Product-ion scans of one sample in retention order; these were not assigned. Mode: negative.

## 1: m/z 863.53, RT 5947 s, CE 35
M/Z,norm. int.
827.38,999
279.26,717
828.39,458
547.20,456
329.36,431
253.16,336
515.17,268
311.42,245
548.32,187
280.33,171
565.29,125
566.35,96
515.88,83
312.27,67
293.28,60
330.29,58
591.43,56
592.54,41

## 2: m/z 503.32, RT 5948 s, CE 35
M/Z,norm. int.
255.23,999
403.04,52

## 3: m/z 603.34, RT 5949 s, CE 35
M/Z,norm. int.
255.25,999
503.07,240
256.27,149
429.18,74

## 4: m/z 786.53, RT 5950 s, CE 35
M/Z,norm. int.
699.44,999
700.48,800
419.33,151
283.25,87
457.32,58
437.27,57
420.29,55
415.25,54
417.30,51

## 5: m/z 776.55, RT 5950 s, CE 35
M/Z,norm. int.
716.45,999

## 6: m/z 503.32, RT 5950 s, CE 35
M/Z,norm. int.
255.22,999
403.15,54

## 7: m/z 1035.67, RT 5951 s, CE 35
M/Z,norm. int.
989.53,999
739.21,597
1017.77,417

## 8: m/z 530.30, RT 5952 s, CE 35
M/Z,norm. int.
480.33,999

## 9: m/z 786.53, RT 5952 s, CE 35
M/Z,norm. int.
699.39,999
419.28,129
456.33,118
283.32,58
415.26,48

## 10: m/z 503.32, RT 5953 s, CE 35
M/Z,norm. int.
255.26,999
403.05,48

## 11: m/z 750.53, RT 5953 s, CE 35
M/Z,norm. int.
690.47,999
689.83,118

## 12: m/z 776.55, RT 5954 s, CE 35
M/Z,norm. int.
716.46,999

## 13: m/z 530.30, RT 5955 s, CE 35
M/Z,norm. int.
480.29,999

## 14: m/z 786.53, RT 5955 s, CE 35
M/Z,norm. int.
699.46,999
419.34,149
456.23,94
283.38,67

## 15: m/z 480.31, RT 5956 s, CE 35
M/Z,norm. int.
255.26,999

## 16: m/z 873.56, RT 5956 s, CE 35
M/Z,norm. int.
591.11,999
297.71,904
543.32,724
786.42,565
568.36,561
414.45,526
376.41,495
828.02,468
819.61,444
811.80,396
333.44,373
716.76,360
393.34,233
813.84,227
798.44,225
296.64,208
753.78,197
499.37,184
856.06,184
577.49,171
841.23,170
284.42,164

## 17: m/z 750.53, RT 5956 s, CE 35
M/Z,norm. int.
690.52,999

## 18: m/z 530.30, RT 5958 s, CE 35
M/Z,norm. int.
480.28,999

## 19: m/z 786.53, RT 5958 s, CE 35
M/Z,norm. int.
699.48,999
419.28,164
456.25,104
283.39,57

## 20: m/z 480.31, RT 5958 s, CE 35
M/Z,norm. int.
255.23,999

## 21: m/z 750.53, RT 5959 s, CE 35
M/Z,norm. int.
690.41,999

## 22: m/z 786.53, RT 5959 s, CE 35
M/Z,norm. int.
699.48,999
700.51,733
419.30,183
283.41,86
456.32,62
420.36,61
457.25,57
415.20,51
417.19,40

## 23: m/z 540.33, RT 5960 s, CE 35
M/Z,norm. int.
480.31,999

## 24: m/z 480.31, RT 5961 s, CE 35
M/Z,norm. int.
255.21,999

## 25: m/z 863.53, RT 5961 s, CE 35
M/Z,norm. int.
827.44,999
547.24,505
279.26,467
329.21,361
253.11,192
826.77,184
293.27,166
515.24,152
311.37,129
565.29,113
295.37,104
591.51,62
294.45,48

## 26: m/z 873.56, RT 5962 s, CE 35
M/Z,norm. int.
745.22,999
595.53,698
567.46,636
819.57,624
530.16,405
581.16,376
735.68,368
577.37,363
555.05,353
415.54,314
367.66,237
543.36,187
855.73,181
786.57,149
563.72,147
591.49,142
419.25,139
813.13,137
303.01,113
829.54,113
340.17,86

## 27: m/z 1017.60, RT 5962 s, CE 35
M/Z,norm. int.
873.43,999
761.27,789
770.12,774
484.28,545
957.48,395
687.82,274
893.30,265
973.65,178

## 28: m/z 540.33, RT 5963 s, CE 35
M/Z,norm. int.
480.29,999

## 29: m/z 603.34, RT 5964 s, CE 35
M/Z,norm. int.
255.27,999
503.11,274
429.31,68

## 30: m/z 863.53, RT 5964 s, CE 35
M/Z,norm. int.
827.20,999
279.29,514
547.23,508
329.24,357
515.19,237
293.24,222
253.19,210
565.38,186
311.42,140
591.50,88
294.32,88
295.32,73
802.31,65
367.49,61
711.74,44

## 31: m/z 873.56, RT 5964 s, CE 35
M/Z,norm. int.
692.91,999
773.08,200
569.29,127
833.75,125
495.21,115
609.42,103
256.24,103
415.15,91
284.12,85
501.30,80
724.43,78
788.83,74
855.16,74
644.21,71
416.37,68
253.34,63

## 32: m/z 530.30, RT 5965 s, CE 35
M/Z,norm. int.
480.34,999
481.36,182
482.38,162

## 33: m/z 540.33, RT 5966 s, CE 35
M/Z,norm. int.
480.29,999

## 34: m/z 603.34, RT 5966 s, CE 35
M/Z,norm. int.
255.30,999
502.96,298
429.29,79

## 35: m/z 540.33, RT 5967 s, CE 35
M/Z,norm. int.
480.31,999
481.38,217

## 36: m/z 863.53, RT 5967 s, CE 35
M/Z,norm. int.
827.32,999
279.26,440
329.33,401
547.34,243
253.15,227
293.21,204
311.30,143
294.73,104
515.19,101
295.38,69
591.59,62
529.26,51
825.38,46

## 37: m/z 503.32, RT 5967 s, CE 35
M/Z,norm. int.
256.29,999
255.24,806
279.28,136
404.00,132
468.12,58
402.83,41

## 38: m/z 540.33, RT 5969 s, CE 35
M/Z,norm. int.
480.31,999
481.39,403

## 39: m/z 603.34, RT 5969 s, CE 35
M/Z,norm. int.
255.24,999
503.08,261
429.22,77

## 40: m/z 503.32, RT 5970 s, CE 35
M/Z,norm. int.
255.30,999
256.34,907
279.22,140
403.98,99
403.04,97

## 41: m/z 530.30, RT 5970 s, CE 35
M/Z,norm. int.
480.37,999
481.39,136
482.34,134

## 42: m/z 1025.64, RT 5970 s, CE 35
M/Z,norm. int.
1007.68,999
530.32,509
297.46,452
730.68,373
953.42,356
415.14,354
669.87,343
989.33,325
895.46,306
323.12,214
975.09,191
951.62,178
659.07,168
971.34,105

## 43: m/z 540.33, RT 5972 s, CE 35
M/Z,norm. int.
480.35,999
481.34,433

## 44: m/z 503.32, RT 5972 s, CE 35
M/Z,norm. int.
255.24,999
256.25,998
279.24,145
403.98,141
402.98,97
468.30,45

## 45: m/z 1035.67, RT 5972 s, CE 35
M/Z,norm. int.
788.52,999
861.24,981
634.90,969
627.21,907
805.66,790
673.26,420

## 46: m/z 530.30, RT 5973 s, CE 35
M/Z,norm. int.
480.32,999
482.45,115
481.34,86

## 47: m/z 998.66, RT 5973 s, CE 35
M/Z,norm. int.
503.20,999
402.96,447
480.42,289
409.37,105
594.26,103
718.92,56
503.90,55
872.45,52
683.71,44
750.51,44

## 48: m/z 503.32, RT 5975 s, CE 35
M/Z,norm. int.
255.24,999
403.03,76

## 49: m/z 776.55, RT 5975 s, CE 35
M/Z,norm. int.
716.48,999

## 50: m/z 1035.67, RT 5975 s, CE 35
M/Z,norm. int.
974.70,999
503.53,862
981.22,668
747.72,517
540.59,465
597.18,374
840.44,320
873.19,262

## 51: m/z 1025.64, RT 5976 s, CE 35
M/Z,norm. int.
987.42,999
800.49,839
745.46,771
397.20,750
691.31,572
922.55,518
291.26,514
705.51,487
359.27,466
666.88,409
677.53,386
809.22,386
693.45,333
989.31,333
727.53,252

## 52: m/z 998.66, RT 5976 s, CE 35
M/Z,norm. int.
503.25,999
402.88,233
480.23,164
953.78,152
980.54,81
967.87,63
750.29,54
479.10,40

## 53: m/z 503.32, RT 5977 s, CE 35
M/Z,norm. int.
255.25,999
402.94,115

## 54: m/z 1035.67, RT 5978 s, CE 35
M/Z,norm. int.
757.64,999
975.53,669
898.36,529
787.25,506
391.49,463
769.61,410
963.22,279
480.37,144

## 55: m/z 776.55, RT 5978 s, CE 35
M/Z,norm. int.
716.45,999

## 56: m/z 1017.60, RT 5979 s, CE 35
M/Z,norm. int.
973.67,999
521.62,583
729.50,452
963.69,445
702.66,319

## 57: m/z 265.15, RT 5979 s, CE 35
M/Z,norm. int.
96.81,999

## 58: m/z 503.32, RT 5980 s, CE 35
M/Z,norm. int.
255.26,999
403.05,97

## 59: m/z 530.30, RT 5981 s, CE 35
M/Z,norm. int.
480.38,999
429.15,45

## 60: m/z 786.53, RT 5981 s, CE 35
M/Z,norm. int.
699.39,999
456.24,156
419.36,148
283.36,61
437.39,44
455.34,41

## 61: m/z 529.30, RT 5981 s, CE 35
M/Z,norm. int.
429.14,999
293.44,54
494.24,51
281.32,42
493.35,41

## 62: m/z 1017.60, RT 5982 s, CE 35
M/Z,norm. int.
1000.03,999
299.35,796
685.25,796
929.21,590
379.02,422
963.56,290

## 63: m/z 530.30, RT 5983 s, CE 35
M/Z,norm. int.
480.29,999
429.18,112

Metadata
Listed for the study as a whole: food metagenome, blank sample
Mass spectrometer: LTQ-FT (Thermo Fisher Scientific)
Sample: food: Bread; organism: food metagenome
Project: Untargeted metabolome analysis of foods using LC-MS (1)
